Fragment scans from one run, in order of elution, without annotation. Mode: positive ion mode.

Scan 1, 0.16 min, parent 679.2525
337.1049/53 338.1070/10 365.1368/100 366.1396/26

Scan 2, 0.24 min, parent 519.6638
90.9772/9 116.9925/4 138.0552/5 158.9642/12 163.0614/5
172.9809/26 184.9810/7 202.9921/4 203.0530/100 264.0731/6
337.1066/94 338.1084/20 354.1042/4 365.1036/7

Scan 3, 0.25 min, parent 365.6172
125.0235/5 138.0567/7 184.0943/6 185.0413/5 186.0749/4
187.0577/15 203.0539/100 204.0548/5 245.0494/5 305.0867/4
347.0948/13

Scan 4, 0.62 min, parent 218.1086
95.0479/29 105.0353/70 115.0064/18 133.0178/40 140.0692/18
160.9904/20 179.0011/66 197.0139/62 215.0229/100 218.1097/70

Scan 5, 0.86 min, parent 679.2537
337.1064/52 338.1095/8 365.1382/100 366.1409/19 367.1445/5

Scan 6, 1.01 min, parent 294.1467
105.0329/10 118.0501/12 120.0799/7 127.0512/10 136.0750/8
144.0612/15 162.0846/8 171.0870/100 180.0901/56 183.1001/75
199.0644/21 217.0759/54 235.0859/14 285.0746/23

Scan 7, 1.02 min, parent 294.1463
118.0473/5 125.0983/4 127.0525/8 144.0611/7 162.0797/5
171.0872/31 180.0912/20 183.1005/100 184.1042/5 199.0633/6
217.0755/13 285.0745/5

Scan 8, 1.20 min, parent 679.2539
337.1064/56 338.1089/9 365.1374/100 366.1417/19

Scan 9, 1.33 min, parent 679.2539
337.1063/50 338.1107/12 365.1371/100 366.1393/23

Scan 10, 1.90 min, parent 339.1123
105.0343/38 149.0609/5 151.0401/4 163.0769/23 171.1024/6
181.0495/4 217.0368/5 261.0267/4 337.1061/100 339.1076/4

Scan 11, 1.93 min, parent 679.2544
337.1076/55 338.1099/10 365.1386/100 366.1408/19

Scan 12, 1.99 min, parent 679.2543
337.1064/53 338.1109/9 365.1382/100 366.1415/22

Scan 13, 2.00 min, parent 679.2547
337.1062/42 338.1102/10 365.1387/100 366.1416/22

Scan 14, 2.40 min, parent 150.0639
77.0397/15 95.0504/24 105.0354/100 106.0387/8

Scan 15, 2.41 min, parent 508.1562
86.0969/10 122.0281/10 141.1021/6 156.1014/6 161.0392/7
179.0490/36 183.1164/7 201.1249/100 202.1272/16 229.1221/8
330.1157/23 337.1070/29 421.1292/6 508.1602/7

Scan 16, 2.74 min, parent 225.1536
95.0610/9 96.0685/23 109.0771/12 179.1559/31 207.1510/100
208.1541/12

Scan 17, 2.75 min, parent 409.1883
105.0350/7 109.0278/7 120.0810/12 124.0409/9 129.1026/6
165.0555/6 268.0821/6 391.1990/45 392.2069/6 407.1952/14
409.1908/100

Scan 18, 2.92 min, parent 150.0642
77.0396/20 95.0500/33 96.0538/5 105.0355/100 106.0380/8

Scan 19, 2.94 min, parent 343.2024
105.0342/90 106.0385/9 145.0516/5 149.0588/4 163.0769/100
164.0808/10 181.0514/10 202.1083/15 279.1704/5 323.1915/4
341.2027/8

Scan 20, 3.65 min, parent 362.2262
89.0611/8 105.0342/91 106.0371/7 137.0634/7 149.0611/12
153.0927/7 156.1414/9 163.0760/100 164.0808/10 167.0686/7
183.1504/12 195.1105/7 215.0249/6 273.1218/6

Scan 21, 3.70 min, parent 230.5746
77.0396/6 95.0504/11 105.0350/100 106.0381/11 149.0615/56
150.0651/10 160.9936/9 179.0035/21 197.0144/34 215.0253/45

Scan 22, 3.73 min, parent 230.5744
77.0393/6 95.0502/9 105.0349/100 106.0383/11 149.0616/56
150.0650/8 160.9933/11 179.0033/23 197.0150/36 215.0252/55
216.0299/5

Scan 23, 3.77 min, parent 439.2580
89.0602/11 133.0876/12 177.1139/5 233.0811/100 239.0021/4
283.0302/6

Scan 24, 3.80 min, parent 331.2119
105.0343/31 149.0615/83 150.0643/6 179.0032/4 197.0149/7
215.0250/9 230.0742/9 267.0555/4 285.0685/8 329.1962/8
331.2121/100

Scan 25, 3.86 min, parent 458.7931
89.0620/9 103.0398/7 133.0876/11 149.0625/6 177.1123/6
184.0763/6 197.0164/5 233.0806/100 234.0846/13 249.1485/47
250.1520/6 251.1633/14 456.2534/4 457.2298/4

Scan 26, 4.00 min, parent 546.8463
89.0608/30 102.0692/8 124.0822/8 133.0874/44 144.0789/5
155.1018/5 177.1146/20 221.1412/5 233.0814/13 337.1076/100
338.1104/19 545.2925/6

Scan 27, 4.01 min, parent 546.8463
89.0602/13 133.0875/20 177.1146/10 233.0803/15 337.1080/100
338.1129/18

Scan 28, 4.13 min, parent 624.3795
477.9934/4 540.0110/10 622.0352/100

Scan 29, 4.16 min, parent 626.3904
89.0611/8 124.0830/4 133.0883/12 177.1163/6 541.0184/8
622.0328/4 623.0410/100 624.0451/27

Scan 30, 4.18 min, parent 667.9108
89.0614/44 102.0704/8 124.0833/13 131.0717/6 133.0889/100
134.0930/7 144.0797/36 146.0950/6 155.1034/9 166.0946/23
177.1158/55 188.1065/9 221.1423/12 351.2219/6

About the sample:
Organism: Homo sapiens
MS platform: maXis
Preparation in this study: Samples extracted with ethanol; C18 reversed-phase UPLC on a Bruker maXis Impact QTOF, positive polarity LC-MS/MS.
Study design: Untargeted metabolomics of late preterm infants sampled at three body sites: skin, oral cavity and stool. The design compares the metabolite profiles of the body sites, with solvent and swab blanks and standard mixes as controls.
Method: C18 RP-UPLC maXis Impact positive mode
Clinical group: healthy late preterm infant
Material: feces
